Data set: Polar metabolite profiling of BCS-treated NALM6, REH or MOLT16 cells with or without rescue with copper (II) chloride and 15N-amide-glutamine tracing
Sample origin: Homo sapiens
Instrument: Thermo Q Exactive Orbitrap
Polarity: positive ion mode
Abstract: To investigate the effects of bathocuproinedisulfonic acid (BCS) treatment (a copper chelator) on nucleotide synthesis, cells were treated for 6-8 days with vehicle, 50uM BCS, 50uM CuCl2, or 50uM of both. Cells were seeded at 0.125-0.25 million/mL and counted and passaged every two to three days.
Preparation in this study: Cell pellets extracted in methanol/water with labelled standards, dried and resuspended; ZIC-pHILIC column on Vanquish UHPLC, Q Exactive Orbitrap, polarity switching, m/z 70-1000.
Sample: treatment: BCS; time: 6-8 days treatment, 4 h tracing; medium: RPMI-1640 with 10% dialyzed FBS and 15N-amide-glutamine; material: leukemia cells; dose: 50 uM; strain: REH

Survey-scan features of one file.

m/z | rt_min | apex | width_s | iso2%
141.018 | 11.11 | 9.7e4 | 15 | -
328.086 | 11.11 | 9.2e4 | 12 | -
153.066 | 11.11 | 8.9e4 | 13 | -
182.045 | 11.11 | 8.3e4 | 10 | -
242.175 | 11.11 | 7.5e4 | 40 | -
584.088 | 11.14 | 4.9e5 | 15 | -
589.009 | 11.14 | 3.5e5 | 19 | 54
344.107 | 11.14 | 3.4e5 | 26 | -
180.051 | 11.14 | 3.2e5 | 12 | -
759.969 | 11.14 | 2.5e5 | 15 | -
422.035 | 11.14 | 1.8e5 | 18 | -
479.114 | 11.14 | 1.8e5 | 19 | -
97.029 | 11.14 | 1.6e5 | 18 | -
348.091 | 11.14 | 1.5e5 | 34 | -
627.946 | 11.14 | 1.2e5 | 16 | -
376.086 | 11.14 | 1.1e5 | 37 | -
172.061 | 11.14 | 1.1e5 | 34 | -
75.100 | 11.14 | 1.0e5 | 118 | -
186.040 | 11.14 | 9.0e4 | 10 | -
536.118 | 11.14 | 9.0e4 | 15 | -
128.071 | 11.14 | 8.1e4 | 40 | -
216.018 | 11.14 | 7.9e4 | 12 | -
246.984 | 11.16 | 5.9e5 | 31 | -
423.032 | 11.16 | 3.5e5 | 18 | -
213.099 | 11.16 | 2.8e5 | 148 | -
461.103 | 11.16 | 1.6e5 | 15 | -
139.018 | 11.16 | 1.5e5 | 29 | -
422.092 | 11.16 | 1.3e5 | 55 | -
433.107 | 11.16 | 1.2e5 | 41 | -
476.101 | 11.16 | 1.1e5 | 16 | -
301.065 | 11.16 | 9.3e4 | 32 | -
129.066 | 11.16 | 7.9e4 | 25 | -
314.107 | 11.19 | 5.4e5 | 19 | -
277.066 | 11.19 | 3.3e5 | 28 | -
348.069 | 11.19 | 3.0e5 | 19 | -
533.964 | 11.19 | 2.2e5 | 15 | -
268.065 | 11.19 | 1.5e5 | 15 | -
430.029 | 11.19 | 1.4e5 | 18 | -
305.049 | 11.19 | 1.4e5 | 22 | -
287.039 | 11.19 | 1.3e5 | 13 | -
753.964 | 11.19 | 1.1e5 | 13 | -
551.954 | 11.19 | 1.1e5 | 21 | -
214.180 | 11.19 | 8.0e4 | 34 | -
416.081 | 11.19 | 7.4e4 | 10 | -
274.014 | 11.21 | 6.6e5 | 12 | -
352.086 | 11.21 | 4.2e5 | 74 | -
308.063 | 11.21 | 3.5e5 | 26 | -
428.105 | 11.21 | 2.0e5 | 12 | -
407.128 | 11.21 | 1.3e5 | 31 | -
178.951 | 11.21 | 1.2e5 | 13 | -
395.091 | 11.21 | 1.1e5 | 26 | -
302.049 | 11.21 | 1.1e5 | 29 | -
469.129 | 11.21 | 1.1e5 | 19 | -
163.072 | 11.21 | 8.8e4 | 65 | -
311.107 | 11.21 | 8.7e4 | 19 | -
334.076 | 11.24 | 5.3e5 | 52 | -
158.027 | 11.24 | 3.6e5 | 13 | -
317.060 | 11.24 | 2.1e5 | 19 | -
364.064 | 11.24 | 1.3e5 | 6 | -
178.033 | 11.24 | 1.1e5 | 7 | -
262.055 | 11.24 | 9.4e4 | 50 | -
130.032 | 11.24 | 9.2e4 | 15 | -
327.083 | 11.24 | 8.9e4 | 10 | -
309.059 | 11.24 | 8.8e4 | 10 | -
311.053 | 11.24 | 8.4e4 | 13 | -
438.123 | 11.24 | 8.0e4 | 10 | -
130.159 | 11.24 | 7.3e4 | 10 | -
387.063 | 11.26 | 4.6e5 | 46 | -
447.018 | 11.26 | 2.7e5 | 40 | -
195.977 | 11.26 | 1.9e5 | 15 | -
260.196 | 11.26 | 1.2e5 | 16 | -
295.995 | 11.26 | 9.0e4 | 10 | -
335.071 | 11.28 | 6.0e5 | 15 | -
370.077 | 11.28 | 2.6e5 | 22 | -
382.077 | 11.28 | 2.4e5 | 24 | -
164.056 | 11.28 | 1.7e5 | 28 | -
443.066 | 11.28 | 9.4e4 | 18 | -
153.066 | 11.28 | 7.9e4 | 9 | -
154.098 | 11.28 | 7.5e4 | 31 | -
251.087 | 11.31 | 3.8e5 | 19 | -
359.069 | 11.31 | 2.9e5 | 18 | -
134.045 | 11.31 | 2.5e5 | 16 | -
333.056 | 11.31 | 1.2e5 | 19 | -
245.040 | 11.31 | 9.7e4 | 10 | -
127.039 | 11.31 | 9.6e4 | 19 | -
200.030 | 11.33 | 1.3e5 | 9 | -
219.057 | 11.33 | 7.8e4 | 28 | -
403.037 | 11.33 | 7.4e4 | 13 | -
283.018 | 11.33 | 7.0e4 | 6 | -
243.026 | 11.36 | 3.4e5 | 13 | -
319.112 | 11.36 | 2.9e5 | 13 | -
178.048 | 11.36 | 2.2e5 | 10 | -
234.041 | 11.36 | 1.6e5 | 46 | -
211.035 | 11.36 | 1.3e5 | 10 | -
399.068 | 11.36 | 1.2e5 | 16 | -
199.035 | 11.36 | 1.1e5 | 12 | -
181.025 | 11.36 | 1.0e5 | 10 | -
138.066 | 11.36 | 7.3e4 | 10 | -
363.066 | 11.38 | 3.0e5 | 18 | -
212.067 | 11.38 | 2.1e5 | 15 | -
202.181 | 11.38 | 8.6e4 | 400 | -
469.000 | 11.38 | 7.4e4 | 21 | -
368.061 | 11.38 | 7.2e4 | 10 | -
391.043 | 11.41 | 4.2e5 | 18 | -
206.114 | 11.41 | 4.0e5 | 33 | -
269.037 | 11.41 | 2.6e5 | 12 | -
155.082 | 11.41 | 2.2e5 | 31 | -
462.992 | 11.41 | 1.2e5 | 31 | -
441.078 | 11.41 | 1.2e5 | 38 | -
205.082 | 11.41 | 1.1e5 | 12 | -
230.077 | 11.41 | 9.5e4 | 12 | -
251.068 | 11.41 | 7.5e4 | 45 | -
168.029 | 11.43 | 1.2e5 | 27 | -
330.042 | 11.43 | 7.7e4 | 22 | -
470.080 | 11.46 | 7.0e5 | 13 | -
471.076 | 11.46 | 2.3e5 | 13 | -
307.065 | 11.46 | 1.8e5 | 15 | -
381.041 | 11.46 | 1.3e5 | 13 | -
395.997 | 11.46 | 1.1e5 | 18 | -
550.054 | 11.46 | 9.4e4 | 13 | -
371.072 | 11.46 | 8.9e4 | 12 | -
446.034 | 11.46 | 8.5e4 | 22 | -
242.641 | 11.48 | 6.7e5 | 16 | -
365.068 | 11.48 | 3.6e5 | 15 | -
360.112 | 11.48 | 2.7e5 | 15 | -
494.057 | 11.48 | 2.6e5 | 15 | -
394.108 | 11.48 | 7.2e4 | 18 | -
350.154 | 11.51 | 5.0e5 | 13 | -
343.052 | 11.51 | 4.1e5 | 13 | -
177.087 | 11.51 | 2.3e5 | 21 | -
202.035 | 11.51 | 2.1e5 | 16 | -
470.113 | 11.51 | 1.7e5 | 25 | -
363.149 | 11.51 | 1.2e5 | 10 | -
495.110 | 11.51 | 1.2e5 | 41 | -
631.167 | 11.51 | 9.6e4 | 7 | -
287.086 | 11.53 | 1.4e5 | 15 | -
513.120 | 11.53 | 1.1e5 | 42 | -
484.276 | 11.53 | 1.1e5 | 12 | -
475.068 | 11.53 | 8.5e4 | 13 | -
318.617 | 11.53 | 7.7e4 | 12 | -
160.133 | 11.53 | 7.4e4 | 451 | -
636.226 | 11.56 | 6.2e5 | 15 | 17
329.045 | 11.56 | 1.6e5 | 52 | -
290.145 | 11.56 | 1.5e5 | 13 | -
482.997 | 11.56 | 1.3e5 | 28 | -
187.001 | 11.56 | 1.1e5 | 13 | -
128.107 | 11.56 | 8.9e4 | 455 | -
408.005 | 11.56 | 7.3e4 | 21 | -
167.034 | 11.56 | 7.0e4 | 12 | -
246.000 | 11.58 | 6.4e5 | 37 | -
207.061 | 11.58 | 5.1e5 | 58 | -
252.992 | 11.58 | 3.9e5 | 47 | -
645.128 | 11.58 | 3.7e5 | 15 | 14
162.040 | 11.58 | 2.7e5 | 68 | -
301.052 | 11.58 | 9.1e4 | 13 | -
130.159 | 11.58 | 7.7e4 | 207 | -
480.098 | 11.58 | 7.4e4 | 36 | -
170.058 | 11.58 | 7.3e4 | 19 | -
451.119 | 11.61 | 3.0e5 | 22 | -
251.027 | 11.61 | 1.7e5 | 15 | -
327.102 | 11.61 | 1.2e5 | 40 | -
183.040 | 11.61 | 1.0e5 | 31 | -
267.118 | 11.61 | 8.8e4 | 43 | -
181.009 | 11.63 | 4.8e5 | 28 | -
330.028 | 11.63 | 2.0e5 | 30 | -
290.097 | 11.63 | 1.5e5 | 19 | -
209.049 | 11.63 | 1.3e5 | 65 | -
507.091 | 11.63 | 8.1e4 | 12 | -
334.984 | 11.66 | 1.2e5 | 25 | -
299.170 | 11.66 | 7.7e4 | 34 | -
261.036 | 11.68 | 1.8e5 | 13 | -
425.083 | 11.68 | 1.8e5 | 21 | -
231.030 | 11.68 | 1.0e5 | 30 | -
395.084 | 11.68 | 8.2e4 | 7 | -
164.056 | 11.68 | 7.7e4 | 12 | -
234.076 | 11.68 | 7.5e4 | 21 | -
340.079 | 11.71 | 3.2e5 | 12 | -
437.104 | 11.71 | 1.0e5 | 34 | -
410.092 | 11.71 | 8.8e4 | 30 | -
134.045 | 11.71 | 8.6e4 | 19 | -
189.051 | 11.73 | 6.5e5 | 45 | -
346.087 | 11.73 | 4.3e5 | 18 | -
289.054 | 11.73 | 1.4e5 | 12 | -
275.050 | 11.73 | 1.3e5 | 22 | -
410.139 | 11.73 | 1.2e5 | 15 | -
379.097 | 11.73 | 1.0e5 | 54 | -
333.042 | 11.73 | 9.2e4 | 22 | -
454.118 | 11.73 | 7.4e4 | 10 | -
383.092 | 11.75 | 4.1e5 | 28 | -
336.091 | 11.75 | 2.3e5 | 21 | -
129.018 | 11.75 | 2.0e5 | 43 | -
469.129 | 11.75 | 2.0e5 | 18 | -
474.083 | 11.75 | 1.6e5 | 34 | -
405.074 | 11.75 | 1.4e5 | 15 | -
452.102 | 11.75 | 1.3e5 | 68 | -
268.065 | 11.75 | 1.3e5 | 19 | -
449.034 | 11.75 | 7.5e4 | 10 | -
461.104 | 11.75 | 7.1e4 | 15 | -
344.107 | 11.78 | 9.2e5 | 13 | 13
216.050 | 11.78 | 7.3e5 | 12 | -
260.039 | 11.78 | 6.2e5 | 12 | -
386.080 | 11.78 | 2.9e5 | 15 | -
598.000 | 11.78 | 2.8e5 | 21 | -
537.039 | 11.78 | 1.6e5 | 33 | -
336.999 | 11.78 | 1.6e5 | 12 | -
434.091 | 11.78 | 1.3e5 | 19 | -
144.029 | 11.78 | 1.3e5 | 74 | -
445.038 | 11.78 | 1.1e5 | 10 | -
740.008 | 11.78 | 1.1e5 | 15 | -
274.066 | 11.78 | 1.1e5 | 12 | -
467.024 | 11.78 | 9.8e4 | 33 | -
448.050 | 11.78 | 9.6e4 | 15 | -
413.083 | 11.78 | 8.7e4 | 18 | -
291.031 | 11.78 | 7.6e4 | 7 | -
400.087 | 11.78 | 7.2e4 | 30 | -
231.061 | 11.80 | 8.3e5 | 46 | -
238.038 | 11.80 | 4.6e5 | 12 | -
174.998 | 11.80 | 3.1e5 | 22 | -
443.094 | 11.80 | 2.3e5 | 16 | -
211.019 | 11.80 | 2.1e5 | 22 | -
302.097 | 11.80 | 1.8e5 | 13 | -
616.159 | 11.80 | 1.2e5 | 13 | -
332.044 | 11.80 | 1.0e5 | 13 | -
635.139 | 11.80 | 8.9e4 | 15 | -
395.092 | 11.80 | 8.7e4 | 18 | -
333.092 | 11.80 | 8.5e4 | 18 | -
261.021 | 11.80 | 7.8e4 | 6 | -
507.109 | 11.80 | 7.2e4 | 9 | -
613.155 | 11.83 | 8.2e5 | 18 | 9
319.076 | 11.83 | 5.5e5 | 18 | -
147.029 | 11.83 | 5.3e5 | 48 | -
233.026 | 11.83 | 4.1e5 | 12 | -
320.107 | 11.83 | 2.6e5 | 15 | -
360.052 | 11.83 | 2.5e5 | 24 | -
255.008 | 11.83 | 1.8e5 | 22 | -
261.071 | 11.83 | 1.6e5 | 15 | -
193.009 | 11.83 | 1.2e5 | 22 | -
264.082 | 11.83 | 1.1e5 | 10 | -
566.026 | 11.83 | 7.6e4 | 13 | -
289.102 | 11.83 | 7.4e4 | 10 | -
462.055 | 11.83 | 7.2e4 | 6 | -
244.045 | 11.85 | 6.2e5 | 13 | -
338.071 | 11.85 | 3.8e5 | 19 | -
220.093 | 11.85 | 3.5e5 | 15 | -
319.064 | 11.85 | 2.6e5 | 98 | -
172.024 | 11.85 | 1.8e5 | 39 | -
240.050 | 11.85 | 1.3e5 | 15 | -
355.097 | 11.85 | 1.2e5 | 19 | -
301.065 | 11.85 | 1.0e5 | 24 | -
302.061 | 11.85 | 9.1e4 | 10 | -
619.163 | 11.88 | 4.7e5 | 15 | -
354.047 | 11.88 | 4.7e5 | 19 | -
443.051 | 11.88 | 3.5e5 | 12 | -
465.032 | 11.88 | 2.8e5 | 15 | -
371.073 | 11.88 | 1.6e5 | 19 | -
165.051 | 11.88 | 1.5e5 | 13 | -
473.105 | 11.88 | 1.2e5 | 15 | -
226.035 | 11.88 | 1.1e5 | 13 | -
266.026 | 11.88 | 1.1e5 | 12 | -
172.061 | 11.88 | 1.0e5 | 18 | -
274.040 | 11.88 | 8.6e4 | 13 | -
460.077 | 11.88 | 8.0e4 | 9 | -
487.028 | 11.88 | 8.0e4 | 16 | -
376.027 | 11.88 | 7.1e4 | 12 | -
324.997 | 11.88 | 7.1e4 | 7 | -
277.102 | 11.90 | 4.3e5 | 15 | -
269.037 | 11.90 | 1.9e5 | 18 | -
213.036 | 11.90 | 1.4e5 | 13 | -
490.084 | 11.90 | 1.3e5 | 42 | -
323.045 | 11.90 | 1.3e5 | 13 | -
200.041 | 11.90 | 1.2e5 | 15 | -
358.097 | 11.90 | 1.1e5 | 39 | -
506.077 | 11.90 | 1.1e5 | 9 | -
315.066 | 11.90 | 8.2e4 | 12 | -
286.054 | 11.90 | 8.1e4 | 52 | -
194.030 | 11.90 | 7.9e4 | 12 | -
195.025 | 11.93 | 9.0e5 | 13 | 14
164.067 | 11.93 | 8.1e5 | 16 | 15
348.055 | 11.93 | 3.4e5 | 19 | -
236.051 | 11.93 | 2.5e5 | 13 | -
82.014 | 11.93 | 1.7e5 | 16 | -
259.092 | 11.93 | 1.4e5 | 16 | -
404.021 | 11.93 | 1.2e5 | 16 | -
208.093 | 11.93 | 8.2e4 | 23 | -
263.050 | 11.93 | 7.4e4 | 9 | -
388.047 | 11.95 | 6.7e5 | 18 | -
126.055 | 11.95 | 5.7e5 | 60 | -
176.103 | 11.95 | 3.3e5 | 86 | -
265.066 | 11.95 | 1.3e5 | 42 | -
590.089 | 11.95 | 1.3e5 | 15 | -
471.090 | 11.95 | 8.1e4 | 18 | -
476.079 | 11.95 | 7.3e4 | 9 | -
593.080 | 11.95 | 7.1e4 | 9 | -
344.990 | 11.95 | 7.1e4 | 7 | -
454.096 | 11.98 | 5.0e5 | 15 | 33
254.106 | 11.98 | 1.5e5 | 49 | -
211.003 | 11.98 | 7.4e4 | 13 | -
344.058 | 12.00 | 1.5e5 | 24 | -
203.150 | 12.00 | 1.2e5 | 18 | -
117.114 | 12.00 | 8.9e4 | 19 | -
115.039 | 12.00 | 7.6e4 | 56 | -
144.066 | 12.03 | 4.7e5 | 68 | -
164.103 | 12.03 | 3.1e5 | 33 | -
467.113 | 12.03 | 1.0e5 | 63 | -
746.096 | 12.03 | 8.0e4 | 13 | -
245.076 | 12.05 | 2.6e5 | 15 | -
97.028 | 12.05 | 1.6e5 | 13 | -
617.944 | 12.05 | 1.3e5 | 40 | -
411.117 | 12.05 | 1.0e5 | 18 | -
180.079 | 12.05 | 7.5e4 | 36 | -
249.071 | 12.08 | 7.5e5 | 14 | -
675.163 | 12.08 | 7.4e5 | 18 | 14
263.087 | 12.08 | 6.4e5 | 14 | -
428.082 | 12.08 | 2.2e5 | 18 | -
190.119 | 12.08 | 2.1e5 | 46 | -
271.053 | 12.08 | 1.7e5 | 54 | -
213.016 | 12.08 | 7.2e4 | 29 | -
337.075 | 12.10 | 2.2e5 | 111 | -
332.973 | 12.10 | 1.2e5 | 21 | -
259.020 | 12.10 | 8.8e4 | 14 | -
706.221 | 12.10 | 8.6e4 | 21 | -
475.082 | 12.13 | 1.7e5 | 43 | -
284.059 | 12.13 | 1.2e5 | 60 | -
333.055 | 12.13 | 8.0e4 | 14 | -
142.939 | 12.15 | 8.8e4 | 14 | -
148.074 | 12.18 | 9.0e5 | 6 | -
97.029 | 12.18 | 1.7e5 | 23 | -
258.109 | 12.18 | 1.5e5 | 12 | -
717.977 | 12.18 | 9.7e4 | 15 | -
324.091 | 12.18 | 9.4e4 | 17 | -
484.975 | 12.20 | 7.8e5 | 15 | -
547.973 | 12.20 | 3.1e5 | 17 | -
506.943 | 12.20 | 3.0e5 | 15 | -
613.122 | 12.20 | 2.3e5 | 21 | -
444.031 | 12.20 | 1.9e5 | 23 | -
457.303 | 12.20 | 1.0e5 | 94 | -
243.026 | 12.20 | 7.3e4 | 20 | -
548.970 | 12.23 | 8.3e5 | 15 | 14
507.940 | 12.23 | 8.1e5 | 15 | 17
502.003 | 12.23 | 6.2e5 | 15 | -
487.085 | 12.23 | 5.1e5 | 24 | -
524.970 | 12.23 | 2.9e5 | 15 | -
475.988 | 12.23 | 1.7e5 | 18 | -
497.957 | 12.23 | 1.3e5 | 14 | -
447.022 | 12.23 | 9.1e4 | 38 | -
618.195 | 12.23 | 7.6e4 | 21 | -
290.268 | 12.23 | 7.3e4 | 452 | -
523.972 | 12.25 | 1.1e5 | 17 | -
505.094 | 12.25 | 9.0e4 | 17 | -
505.069 | 12.25 | 8.7e4 | 41 | -
320.060 | 12.28 | 6.7e5 | 15 | -
310.008 | 12.28 | 6.0e5 | 15 | -
384.076 | 12.28 | 4.5e5 | 35 | -
308.079 | 12.28 | 9.8e4 | 12 | -
292.981 | 12.30 | 4.1e5 | 15 | -
176.995 | 12.30 | 3.6e5 | 14 | -
256.263 | 12.30 | 2.1e5 | 122 | -
245.040 | 12.30 | 2.0e5 | 14 | -
417.969 | 12.30 | 2.0e5 | 17 | -
314.963 | 12.30 | 1.9e5 | 15 | -
401.102 | 12.30 | 1.3e5 | 17 | -
847.935 | 12.30 | 1.3e5 | 12 | -
305.060 | 12.30 | 1.2e5 | 14 | -
256.030 | 12.30 | 1.1e5 | 14 | -
264.082 | 12.30 | 9.2e4 | 17 | -
825.967 | 12.30 | 8.7e4 | 12 | -
225.016 | 12.30 | 7.7e4 | 21 | -
333.093 | 12.30 | 7.5e4 | 9 | -
389.031 | 12.33 | 1.3e5 | 17 | -
426.965 | 12.33 | 1.1e5 | 21 | -
439.938 | 12.33 | 1.0e5 | 14 | -
264.071 | 12.33 | 9.3e4 | 17 | -
618.070 | 12.33 | 9.2e4 | 42 | -
382.958 | 12.33 | 8.7e4 | 23 | -
370.096 | 12.33 | 7.8e4 | 26 | -
362.984 | 12.35 | 8.5e5 | 20 | -
215.016 | 12.35 | 3.6e5 | 20 | -
680.993 | 12.35 | 1.9e5 | 14 | -
127.039 | 12.35 | 1.5e5 | 20 | -
356.081 | 12.35 | 1.3e5 | 17 | -
207.005 | 12.35 | 1.1e5 | 18 | -
98.984 | 12.35 | 9.6e4 | 27 | -
706.078 | 12.35 | 8.2e4 | 41 | -
704.940 | 12.35 | 7.6e4 | 11 | -
400.968 | 12.38 | 2.1e5 | 21 | -
702.977 | 12.38 | 1.8e5 | 14 | -
440.961 | 12.38 | 1.6e5 | 27 | -
297.055 | 12.38 | 1.6e5 | 15 | -
507.055 | 12.38 | 1.3e5 | 30 | -
468.055 | 12.38 | 1.1e5 | 20 | -
337.134 | 12.38 | 1.1e5 | 24 | -
345.055 | 12.38 | 7.4e4 | 15 | -
362.082 | 12.40 | 4.2e5 | 15 | -
384.966 | 12.40 | 2.9e5 | 29 | -
184.108 | 12.40 | 2.4e5 | 100 | -
396.075 | 12.40 | 1.4e5 | 35 | -
385.047 | 12.40 | 9.3e4 | 15 | -
724.960 | 12.40 | 8.3e4 | 18 | -
618.320 | 12.43 | 7.4e4 | 14 | -
716.192 | 12.50 | 4.3e5 | 18 | 48
